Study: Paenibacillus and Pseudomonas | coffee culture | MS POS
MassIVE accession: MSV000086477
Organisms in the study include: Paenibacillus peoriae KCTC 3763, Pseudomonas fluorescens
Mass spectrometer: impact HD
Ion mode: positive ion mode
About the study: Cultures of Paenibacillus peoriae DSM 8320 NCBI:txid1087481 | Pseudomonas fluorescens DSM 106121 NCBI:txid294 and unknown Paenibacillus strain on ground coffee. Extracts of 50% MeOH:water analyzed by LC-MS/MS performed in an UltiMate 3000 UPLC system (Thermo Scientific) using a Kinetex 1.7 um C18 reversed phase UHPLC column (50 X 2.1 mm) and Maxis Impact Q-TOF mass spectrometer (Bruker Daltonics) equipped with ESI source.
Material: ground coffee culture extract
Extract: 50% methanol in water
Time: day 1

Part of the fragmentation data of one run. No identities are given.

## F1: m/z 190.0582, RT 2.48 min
[(190.0586 542); (188.0791 999); (188.0426 99); (187.0708 134); (172.0464 151); (165.0233 244); (162.0592 183); (161.0494 86); (160.0443 164); (148.0412 317); (147.0326 380); (146.0256 515); (145.0491 136); (144.0461 627); (133.0156 386); (122.0203 107); (117.0181 86); (109.0096 92); (108.0029 287); (107.0305 186); (95.0047 134); (94.0206 86)]

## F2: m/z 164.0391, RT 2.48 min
[(164.0390 608); (162.0241 247); (147.0577 230); (147.0325 183); (146.0254 427); (136.0394 297); (134.0234 496); (133.0395 160); (133.0159 213); (123.0291 155); (122.0445 999); (122.0204 519); (121.0366 904); (121.0128 209); (120.0408 176); (120.0055 207); (109.9825 161); (108.0271 285); (106.0231 171); (96.0004 405); (94.0209 239); (88.9921 218)]

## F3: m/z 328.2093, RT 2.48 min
[(326.1252 558); (326.0907 121); (312.1067 163); (310.1301 101); (284.1132 96); (282.0971 106); (268.1032 115); (268.0803 125); (243.1027 198); (242.0971 205); (230.1355 127); (229.1316 999); (228.0784 92); (215.1156 272); (194.0897 136); (183.0845 120); (148.0415 98); (136.0395 124); (120.0406 89); (108.0024 102); (72.0304 118); (70.0138 281)]

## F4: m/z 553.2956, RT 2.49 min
[(553.2969 372); (551.2679 258); (551.2304 284); (550.2234 214); (496.2733 223); (442.2239 305); (399.2126 209); (367.1866 167); (339.1894 185); (325.1361 197); (272.1414 206); (268.1106 225); (229.1321 411); (222.0527 141); (209.1282 188); (197.1031 142); (171.0452 185); (163.0075 313); (155.0487 999); (127.0484 865); (110.0303 160); (70.0141 231)]

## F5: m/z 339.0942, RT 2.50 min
[(337.1488 52); (268.0418 49); (206.0779 49); (163.0071 106); (148.0128 97); (147.0096 999); (119.0095 142)]

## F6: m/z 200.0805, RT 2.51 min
[(200.0807 129); (106.0309 100); (105.0275 999); (103.0114 160); (79.0056 94)]

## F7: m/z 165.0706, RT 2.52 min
[(165.0717 179); (163.0920 175); (149.0722 107); (148.0406 184); (147.0590 171); (146.0261 209); (136.0392 255); (134.0242 152); (133.0387 143); (132.0321 217); (123.0494 114); (122.0448 999); (122.0214 292); (121.0370 882); (120.0406 215); (109.0334 103); (109.0107 117); (108.0260 295); (107.0292 240); (95.9999 250); (94.0187 150); (88.9911 117)]

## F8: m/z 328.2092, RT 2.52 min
[(326.1260 366); (312.1088 138); (284.1115 79); (270.0945 76); (268.1025 68); (268.0804 77); (257.0875 65); (256.0743 65); (243.1026 71); (242.0948 73); (230.1357 100); (229.1318 999); (202.0612 96); (183.1212 96); (174.0635 65); (169.1030 68); (148.0424 81); (134.0236 65); (122.0206 66); (107.0314 67); (98.0520 111); (70.0141 270)]

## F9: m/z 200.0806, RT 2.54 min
[(200.0804 147); (106.0312 87); (105.0275 999); (103.0115 175); (79.0055 104)]

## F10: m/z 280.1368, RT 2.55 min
[(222.0609 130); (221.0572 999); (206.0319 106); (178.0284 65); (177.0252 552); (149.0252 58); (145.9982 45); (144.9940 382); (116.9936 65)]

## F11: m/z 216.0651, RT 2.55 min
[(214.0986 355); (214.0624 339); (201.0515 354); (200.0419 325); (199.0622 250); (198.0647 244); (188.0786 284); (188.0435 256); (175.0576 258); (174.0573 289); (173.0493 284); (172.0459 750); (171.0618 291); (160.0434 306); (148.0293 410); (147.0309 283); (146.0267 290); (144.0468 255); (134.0235 299); (130.0266 243); (122.0214 309); (80.9854 999)]

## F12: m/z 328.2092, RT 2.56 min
[(326.1263 584); (326.0936 232); (312.1050 147); (310.0963 201); (300.0714 108); (284.1091 135); (282.1008 134); (281.1121 105); (268.0749 150); (256.0761 115); (230.1364 135); (229.1317 999); (202.0614 151); (183.1214 171); (169.1029 106); (148.0409 111); (146.0254 231); (134.0230 134); (122.0219 117); (120.0405 148); (98.0514 116); (70.0142 455)]
